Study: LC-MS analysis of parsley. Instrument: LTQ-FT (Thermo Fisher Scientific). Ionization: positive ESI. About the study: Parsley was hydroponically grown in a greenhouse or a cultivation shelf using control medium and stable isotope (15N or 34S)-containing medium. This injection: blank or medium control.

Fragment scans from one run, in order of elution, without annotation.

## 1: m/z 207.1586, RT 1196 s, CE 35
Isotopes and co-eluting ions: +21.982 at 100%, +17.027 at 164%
[
88.9223	22
101.0548	3
107.0543	4
133.0390	51
145.0586	29
150.9876	100
160.8523	2
189.0585	13
190.9740	6
]

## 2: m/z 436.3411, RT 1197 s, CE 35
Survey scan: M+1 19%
[
149.0215	4
390.9824	100
]

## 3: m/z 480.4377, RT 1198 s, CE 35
[
363.2629	19
408.3438	40
409.6707	29
415.8951	29
417.3480	29
421.7635	38
433.7312	28
435.2807	88
444.0402	100
]

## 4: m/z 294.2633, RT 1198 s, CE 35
[
249.0853	100
252.8647	3
275.9810	4
]

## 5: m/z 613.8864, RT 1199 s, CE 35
[
357.3750	86
567.0493	48
567.8502	76
595.4973	100
597.2858	40
]

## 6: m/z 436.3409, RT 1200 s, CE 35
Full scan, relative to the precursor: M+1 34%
[
390.9286	100
]

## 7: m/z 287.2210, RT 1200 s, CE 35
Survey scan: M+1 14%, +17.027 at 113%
[
124.9602	23
143.0116	7
148.8198	27
157.1976	6
160.9158	15
162.9464	16
175.0373	48
186.8682	50
189.0490	12
199.1712	44
203.1006	21
213.2112	22
215.0123	27
217.1432	16
222.9373	21
224.8800	69
227.1564	23
231.1515	45
243.0900	20
244.2992	16
245.1053	30
245.8989	19
251.2390	19
252.1432	12
269.2435	100
270.1181	41
270.9817	26
272.0085	17
]

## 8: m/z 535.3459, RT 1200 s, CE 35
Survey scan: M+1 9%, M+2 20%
[
265.2072	2
267.1186	11
281.0030	33
519.2231	100
]

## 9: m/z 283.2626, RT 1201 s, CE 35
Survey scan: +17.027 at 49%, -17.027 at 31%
[
80.9781	5
82.9595	4
92.9461	4
94.9902	21
97.0139	7
107.0733	5
109.0206	13
111.0848	3
121.0053	10
122.9492	7
135.1210	23
137.1354	5
149.0133	23
151.0768	7
153.0828	3
163.1298	8
165.2167	6
176.9966	7
185.0019	3
191.1542	4
195.1292	3
213.0351	8
227.1379	4
241.0120	6
247.2325	63
265.1343	100
267.0059	24
267.9773	3
]

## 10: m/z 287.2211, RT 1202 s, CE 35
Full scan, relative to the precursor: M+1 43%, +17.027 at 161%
[
101.0620	5
107.0706	4
109.0814	7
110.9976	14
124.8926	16
148.9891	14
156.8850	7
161.0555	13
163.0811	8
173.8385	4
174.9991	50
185.0526	7
189.0874	9
198.9571	22
203.2222	9
204.9352	4
222.9624	30
225.0341	32
228.0540	5
230.1891	4
241.1790	8
246.0981	4
258.1653	6
259.1683	16
265.0926	8
268.9983	100
270.1622	26
271.1322	16
]

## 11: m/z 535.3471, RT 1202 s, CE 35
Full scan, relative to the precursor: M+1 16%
[
267.0786	11
281.0757	43
519.1880	100
]

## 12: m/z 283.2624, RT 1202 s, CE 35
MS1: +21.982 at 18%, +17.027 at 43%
[
81.0785	4
93.0458	3
94.9921	17
97.0210	5
106.9362	4
108.9791	12
111.0097	8
121.0045	12
123.0797	10
135.0274	22
137.0085	5
140.9733	4
149.0748	9
151.0287	4
163.1494	14
165.0580	7
177.2005	8
183.1275	5
184.9698	3
191.2256	9
199.0857	8
237.1175	3
242.1389	4
247.2536	60
250.8585	4
265.1349	100
267.0946	42
268.2040	3
]

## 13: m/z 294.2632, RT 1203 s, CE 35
[
249.0191	100
253.0250	3
275.8922	4
]

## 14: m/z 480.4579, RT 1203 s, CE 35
[
281.0618	58
421.6933	100
425.0010	82
427.1695	82
434.9595	39
444.8935	33
451.8663	61
461.4202	75
462.1306	80
462.7631	52
464.9563	58
]

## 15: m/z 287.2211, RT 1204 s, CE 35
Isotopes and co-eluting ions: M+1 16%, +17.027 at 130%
[
97.0325	5
111.0956	6
125.0559	26
137.0395	5
159.1664	5
174.9037	39
185.1736	12
186.8993	29
189.0533	26
196.8548	6
198.9513	22
201.0977	9
211.2148	7
213.1216	14
215.1864	10
219.0530	6
223.0872	29
225.0350	100
231.1796	31
237.1284	12
240.9423	39
259.1718	32
259.8032	5
270.2204	17
270.9929	53
271.8877	11
273.1786	15
277.7313	10
]

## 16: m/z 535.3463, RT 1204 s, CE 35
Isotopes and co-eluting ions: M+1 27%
[
265.1577	3
267.1435	17
281.0943	41
519.2591	100
]

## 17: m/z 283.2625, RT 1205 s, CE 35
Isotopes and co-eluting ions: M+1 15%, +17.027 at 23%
[
93.0811	4
95.0186	9
96.9667	6
107.0843	3
109.0501	9
111.0958	5
121.0174	9
123.0567	5
125.0921	2
135.1422	19
149.0940	13
151.0293	7
155.0084	2
163.0874	8
165.0585	5
168.8796	5
184.8309	5
191.2258	4
199.1584	5
213.0559	2
224.8547	3
237.0469	3
241.1113	13
247.2440	49
265.1594	100
267.0436	31
268.1461	3
]

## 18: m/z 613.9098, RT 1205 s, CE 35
[
251.9991	38
269.0535	56
493.2521	100
510.3273	46
567.8866	72
584.5185	65
595.2521	27
597.0157	59
597.6364	62
]

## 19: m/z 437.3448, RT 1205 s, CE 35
[
149.0429	4
260.8750	3
262.1527	3
366.9755	4
391.2327	25
392.0277	100
395.9966	7
419.0603	4
419.9345	3
421.4503	5
]

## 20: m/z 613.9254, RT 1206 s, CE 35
[
554.8124	100
]

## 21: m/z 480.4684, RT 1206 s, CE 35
[
328.0295	32
388.2146	19
408.9889	17
416.1327	100
420.9600	90
427.1387	46
439.8875	80
445.1031	32
452.7554	30
457.0825	27
461.9079	82
]

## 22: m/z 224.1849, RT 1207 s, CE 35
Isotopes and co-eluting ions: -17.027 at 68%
[
154.0286	2
172.1485	2
178.0174	5
182.8523	71
200.8804	3
204.0391	5
205.9856	8
207.0432	78
208.0589	100
210.0482	10
]

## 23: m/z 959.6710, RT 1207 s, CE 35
[
811.5125	100
941.7259	63
]

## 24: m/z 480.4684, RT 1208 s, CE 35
[
363.9454	64
393.4301	69
412.1065	40
426.1277	100
434.3617	34
438.8923	96
445.2273	31
450.9053	34
460.8044	66
462.8900	64
464.4883	57
]

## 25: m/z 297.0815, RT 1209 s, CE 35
[
251.1197	2
279.1530	13
281.0499	100
]

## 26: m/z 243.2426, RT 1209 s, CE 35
[
108.9094	3
135.1034	8
155.0208	2
180.0278	3
182.8536	3
187.1367	11
191.1126	2
197.0760	12
198.1073	100
200.9585	19
201.9122	10
207.1458	3
213.2196	2
225.2031	50
]

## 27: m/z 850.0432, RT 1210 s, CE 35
[
770.7798	100
]

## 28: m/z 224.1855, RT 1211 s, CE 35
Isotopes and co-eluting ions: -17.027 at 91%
[
177.8606	6
182.9342	82
200.8032	10
204.1046	3
206.0794	5
207.0103	100
208.0385	93
210.0384	9
]

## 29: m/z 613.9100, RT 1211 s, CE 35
[
357.0490	43
359.0846	14
441.7405	100
467.7316	9
532.3748	13
534.5291	23
554.8802	18
572.9872	23
596.0818	36
]

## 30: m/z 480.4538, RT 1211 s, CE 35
[
206.0946	21
241.0615	41
316.8813	20
350.0018	21
390.7350	28
421.2135	31
437.6956	32
439.1426	90
439.8969	33
444.4807	47
453.0750	72
453.9198	60
462.3392	100
464.2101	85
]
